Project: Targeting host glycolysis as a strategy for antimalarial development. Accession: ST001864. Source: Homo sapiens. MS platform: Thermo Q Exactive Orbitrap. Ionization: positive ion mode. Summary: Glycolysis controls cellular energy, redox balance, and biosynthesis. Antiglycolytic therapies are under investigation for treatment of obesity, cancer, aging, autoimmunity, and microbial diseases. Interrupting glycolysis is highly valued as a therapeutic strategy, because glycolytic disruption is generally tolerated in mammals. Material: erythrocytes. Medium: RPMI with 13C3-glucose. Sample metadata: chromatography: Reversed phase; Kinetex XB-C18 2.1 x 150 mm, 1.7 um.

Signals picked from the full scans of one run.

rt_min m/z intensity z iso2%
0.81 72.938 3.6e5 - -
0.81 178.946 2.9e5 - -
0.84 79.022 5.9e7 - -
0.84 102.034 8.8e5 - -
0.89 180.990 3.1e5 - -
0.90 182.985 5.5e6 1 -
0.90 154.990 3.0e6 1 9
0.90 141.983 3.2e5 - -
0.90 234.957 3.0e5 - -
0.92 74.061 1.3e7 - -
0.94 79.024 3.7e5 - -
0.95 99.532 3.4e5 - -
0.97 100.076 8.5e6 - -
0.98 79.022 5.4e7 - -
0.99 83.037 8.2e5 - -
0.99 251.829 4.0e5 - -
1.00 82.538 1.4e7 - -
1.00 113.964 9.1e6 - -
1.01 110.009 1.0e7 1 21
1.01 89.507 9.4e5 - -
1.01 179.991 4.8e5 - -
1.01 143.959 4.6e5 - -
1.02 105.004 6.1e6 1 15
1.02 86.993 2.7e6 1 16
1.02 79.019 1.6e6 - -
1.02 255.939 1.6e6 1 10
1.02 156.014 1.0e6 - -
1.02 132.998 9.9e5 - -
1.02 70.014 9.3e5 - -
1.02 145.035 7.4e5 - -
1.02 232.923 7.1e5 - -
1.02 85.089 6.1e5 - -
1.02 252.163 5.7e5 - -
1.02 77.009 5.0e5 - -
1.02 273.950 4.9e5 - -
1.02 163.045 4.2e5 - -
1.02 81.521 3.7e5 - -
1.02 174.025 3.5e5 - -
1.02 177.025 3.0e5 - -
1.03 82.538 4.4e7 1 -
